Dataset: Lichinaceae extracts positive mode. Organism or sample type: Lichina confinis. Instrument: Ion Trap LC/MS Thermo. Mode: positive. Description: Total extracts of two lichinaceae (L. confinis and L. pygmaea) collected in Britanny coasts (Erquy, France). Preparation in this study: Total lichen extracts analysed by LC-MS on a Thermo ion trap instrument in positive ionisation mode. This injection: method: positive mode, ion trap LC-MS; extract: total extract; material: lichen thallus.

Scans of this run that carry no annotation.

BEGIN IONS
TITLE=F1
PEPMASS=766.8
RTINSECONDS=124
484.5 319
584.9 240
630.0 267
637.9 364
673.6 284
677.7 302
680.1 167
706.2 572
716.1 161
717.8 269
719.6 189
720.9 369
723.2 282
727.5 189
728.4 190
736.8 192
739.1 314
745.8 999
748.4 467
751.1 240
753.5 160
755.2 169
END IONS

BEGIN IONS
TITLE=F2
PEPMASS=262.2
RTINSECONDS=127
74.1 41
116.1 108
133.8 38
139.3 36
153.3 37
162.0 40
182.0 89
184.1 165
188.0 121
194.0 518
212.1 80
213.8 52
215.5 78
216.1 999
217.1 64
226.1 228
230.0 102
231.1 36
234.6 70
244.0 753
245.1 103
247.0 159
END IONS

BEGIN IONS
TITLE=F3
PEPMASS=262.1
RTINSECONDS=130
133.8 55
156.1 55
156.8 46
164.3 42
166.0 70
176.0 41
181.9 160
184.0 179
185.7 62
187.9 116
193.9 419
208.4 39
212.0 156
214.1 48
216.1 999
218.1 36
226.0 171
230.1 321
234.6 122
244.1 545
245.2 104
247.0 50
END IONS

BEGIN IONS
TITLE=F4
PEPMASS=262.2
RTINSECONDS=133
115.9 99
163.2 42
169.0 61
182.0 37
184.1 163
187.9 162
194.0 179
195.0 35
197.3 34
206.4 35
212.0 103
214.0 58
216.1 999
216.9 81
226.0 220
229.9 175
232.3 49
233.0 57
234.5 49
244.1 649
244.8 64
247.1 62
END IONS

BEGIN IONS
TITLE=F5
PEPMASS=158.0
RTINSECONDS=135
45.9 88
57.0 22
96.6 22
101.1 44
102.0 999
106.9 275
109.9 24
111.6 55
113.0 13
116.0 121
119.0 36
124.6 170
125.8 15
128.8 73
130.0 47
131.2 37
138.3 26
139.0 65
146.0 23
155.3 73
158.1 239
END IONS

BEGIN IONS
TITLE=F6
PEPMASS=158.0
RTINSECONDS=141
45.4 62
46.1 52
57.0 60
87.9 23
98.0 37
101.3 82
102.0 999
107.0 241
112.0 76
116.2 128
119.2 71
121.9 40
124.1 25
124.8 207
129.0 69
130.0 29
137.0 52
138.6 26
140.6 36
147.8 38
154.1 61
158.1 142
END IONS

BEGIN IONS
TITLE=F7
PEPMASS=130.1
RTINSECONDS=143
56.5 68
74.0 999
83.9 275
85.0 66
87.0 107
98.0 225
102.2 22
END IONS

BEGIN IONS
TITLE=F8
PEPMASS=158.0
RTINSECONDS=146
46.1 57
56.9 32
57.9 18
72.2 20
74.4 54
96.8 33
101.3 12
102.0 999
106.9 344
111.9 90
114.0 20
116.0 162
123.0 31
124.7 250
128.9 55
129.8 18
139.0 107
144.9 17
146.5 56
149.6 20
153.9 157
158.1 109
END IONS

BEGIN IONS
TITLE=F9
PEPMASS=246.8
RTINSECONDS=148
84.5 104
106.9 999
130.9 95
140.8 240
172.0 72
179.7 67
182.6 172
184.6 115
189.3 136
189.9 69
200.1 101
204.2 70
217.8 365
218.7 686
228.0 211
229.0 176
235.7 234
236.8 204
240.8 101
241.9 156
243.9 82
244.9 100
END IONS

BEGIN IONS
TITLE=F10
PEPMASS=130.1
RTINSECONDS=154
40.9 41
57.0 103
58.0 51
69.9 32
72.1 27
73.9 999
74.5 12
88.3 26
100.0 72
112.7 254
118.7 53
128.5 29
END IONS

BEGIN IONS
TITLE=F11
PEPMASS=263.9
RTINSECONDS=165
109.0 61
178.6 76
189.9 81
190.9 186
195.1 81
204.8 68
208.5 144
216.8 165
219.0 68
228.2 91
234.6 999
235.6 251
236.7 63
237.7 76
240.1 65
244.9 208
246.3 265
247.0 540
254.6 75
256.2 85
257.7 202
263.8 107
END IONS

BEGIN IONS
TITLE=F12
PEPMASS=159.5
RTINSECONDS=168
46.0 177
58.1 147
100.0 159
102.0 962
103.1 664
106.7 370
114.0 406
115.3 160
116.0 999
124.7 109
126.9 157
131.0 304
131.8 409
133.8 161
140.8 563
141.9 400
145.1 100
149.5 99
155.0 190
155.7 225
157.0 214
159.3 331
END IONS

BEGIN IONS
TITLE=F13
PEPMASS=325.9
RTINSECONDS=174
163.9 68
182.8 56
184.9 99
202.3 126
204.6 61
262.6 76
279.0 530
279.9 999
283.2 56
284.7 77
290.0 56
296.4 59
297.3 119
298.3 163
299.4 102
300.7 157
302.2 56
305.1 179
307.0 200
308.1 128
320.7 56
324.3 81
END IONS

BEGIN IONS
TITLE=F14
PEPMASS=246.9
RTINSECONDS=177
84.8 150
89.0 60
98.3 86
106.3 177
106.9 999
123.6 63
139.1 61
140.6 187
163.3 59
182.9 150
199.8 230
200.6 54
205.1 90
217.0 112
218.7 689
228.0 136
228.9 699
234.5 153
235.6 59
236.5 266
240.6 53
246.9 94
END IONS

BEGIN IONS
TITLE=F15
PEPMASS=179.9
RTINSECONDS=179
81.0 20
106.5 11
120.5 13
137.1 29
138.2 15
145.4 24
151.1 55
152.0 37
161.0 140
162.2 121
162.9 999
164.9 59
166.5 21
168.0 28
169.5 13
172.0 25
175.9 15
179.9 27
END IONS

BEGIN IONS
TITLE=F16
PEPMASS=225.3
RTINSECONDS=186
93.1 155
120.9 145
151.1 94
162.9 86
164.3 98
164.9 999
167.0 74
168.0 107
173.0 101
189.1 80
192.2 134
192.9 90
196.4 107
197.2 67
198.8 119
206.3 104
207.1 452
207.8 95
212.4 102
214.8 79
216.6 107
219.5 174
END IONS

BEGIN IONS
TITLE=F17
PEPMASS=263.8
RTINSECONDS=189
151.1 79
174.6 76
192.1 107
216.6 121
219.0 97
219.9 73
225.4 54
226.7 62
233.1 97
234.7 999
235.8 338
239.5 167
245.8 192
246.8 109
250.1 57
251.1 72
252.8 68
257.6 190
258.4 54
261.6 66
262.3 62
264.0 103
END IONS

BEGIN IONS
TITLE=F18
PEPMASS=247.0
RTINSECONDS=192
84.7 134
89.0 152
106.8 999
118.2 72
132.9 46
138.5 71
140.6 167
155.8 39
168.8 43
172.2 35
184.9 102
201.9 99
205.8 35
211.1 115
218.7 432
228.2 194
229.1 185
235.7 132
236.5 232
240.3 66
241.6 107
243.9 86
END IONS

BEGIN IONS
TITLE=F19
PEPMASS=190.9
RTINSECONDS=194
86.1 86
114.7 86
121.2 66
134.0 363
135.0 162
143.7 70
144.8 272
146.0 70
147.0 86
148.1 164
149.0 117
149.9 477
161.5 212
162.7 999
165.9 180
166.9 195
167.6 440
172.9 509
178.7 96
179.7 119
180.7 181
190.8 121
END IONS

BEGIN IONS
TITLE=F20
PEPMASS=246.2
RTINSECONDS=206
148.0 258
174.0 251
184.9 176
185.7 180
187.0 199
188.0 221
189.2 381
190.9 182
201.8 238
205.0 266
206.3 420
216.1 203
217.1 173
218.7 844
227.0 539
228.2 664
228.9 999
232.6 423
234.9 268
235.9 519
236.9 159
246.0 619
END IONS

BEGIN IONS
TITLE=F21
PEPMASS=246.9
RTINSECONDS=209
84.8 98
107.0 999
140.9 245
147.7 69
155.9 67
169.1 79
170.9 131
186.0 67
186.8 66
190.9 84
192.6 137
203.9 120
214.6 125
217.6 57
218.6 310
227.9 109
228.9 544
234.2 184
236.0 273
236.8 253
240.2 98
247.0 111
END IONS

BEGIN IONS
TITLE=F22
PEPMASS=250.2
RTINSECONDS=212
116.5 121
150.8 159
162.5 133
165.1 196
168.0 188
169.9 155
177.2 263
190.2 131
191.0 405
192.9 366
205.0 300
206.0 258
208.2 426
216.4 395
222.8 369
226.7 231
228.8 504
231.1 559
232.1 432
232.9 999
244.8 116
247.1 309
END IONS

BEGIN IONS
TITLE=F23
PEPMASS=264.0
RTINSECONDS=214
113.1 78
176.6 73
190.9 200
205.0 69
208.8 60
217.0 167
217.9 43
218.9 181
221.5 42
222.7 52
224.5 199
233.3 74
234.6 570
235.7 178
239.6 75
242.7 51
244.9 112
246.0 116
246.9 999
251.6 60
253.4 70
264.0 52
END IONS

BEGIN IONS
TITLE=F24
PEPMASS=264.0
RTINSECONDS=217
97.0 110
149.3 49
185.2 142
190.7 152
192.5 66
203.8 47
214.0 69
216.9 78
218.1 86
219.1 225
219.8 60
222.7 55
233.2 70
234.7 656
235.8 103
237.3 110
239.9 72
242.1 80
244.4 92
245.1 153
245.9 117
246.9 999
END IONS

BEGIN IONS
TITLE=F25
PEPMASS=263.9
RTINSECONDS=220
91.6 61
138.6 59
146.9 43
177.1 45
202.8 54
207.0 75
216.8 85
218.9 160
221.0 59
222.6 62
233.7 131
234.7 999
235.7 190
239.5 48
245.3 209
246.4 107
247.1 253
248.5 47
254.2 52
257.4 67
258.6 105
263.6 103
END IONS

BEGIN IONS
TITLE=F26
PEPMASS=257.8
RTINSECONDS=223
143.0 201
163.0 334
187.0 654
191.9 278
195.2 449
201.9 198
202.8 232
212.6 300
215.7 397
218.6 204
225.0 771
228.3 427
229.8 205
231.1 422
231.9 282
233.9 489
239.0 817
240.2 842
240.9 456
242.8 999
246.5 784
251.9 421
END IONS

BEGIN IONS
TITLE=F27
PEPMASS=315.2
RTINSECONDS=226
222.5 395
229.0 374
245.8 426
246.7 405
250.9 341
254.2 522
257.0 412
258.6 579
268.9 748
272.9 319
273.7 319
278.4 347
286.0 599
286.7 999
291.9 360
297.0 921
298.9 623
300.5 996
303.4 475
304.4 377
305.7 528
309.7 646
END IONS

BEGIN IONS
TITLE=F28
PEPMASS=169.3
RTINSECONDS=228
80.9 20
85.1 52
87.2 68
95.1 28
109.0 143
110.9 93
111.9 48
122.0 28
123.1 152
126.0 99
127.2 69
133.0 87
141.0 80
145.7 999
148.1 58
150.9 802
151.9 259
157.1 173
159.0 37
160.3 30
163.5 229
165.7 148
END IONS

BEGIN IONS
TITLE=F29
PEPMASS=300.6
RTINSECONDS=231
178.8 235
187.2 98
207.5 106
214.1 133
237.2 183
238.0 144
244.9 427
251.6 223
254.7 453
259.6 154
265.0 275
272.7 165
274.5 267
275.9 358
276.6 441
281.4 414
282.8 999
285.5 246
291.9 101
293.7 106
295.8 137
300.4 482
END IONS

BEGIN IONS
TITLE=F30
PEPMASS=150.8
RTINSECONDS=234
45.1 129
61.0 28
70.6 36
88.8 839
105.3 58
106.9 236
107.8 25
109.1 133
109.9 158
111.1 41
122.2 25
123.1 185
127.1 203
127.8 996
129.9 25
131.8 116
132.9 999
138.9 151
145.6 138
147.9 34
148.9 58
150.7 110
END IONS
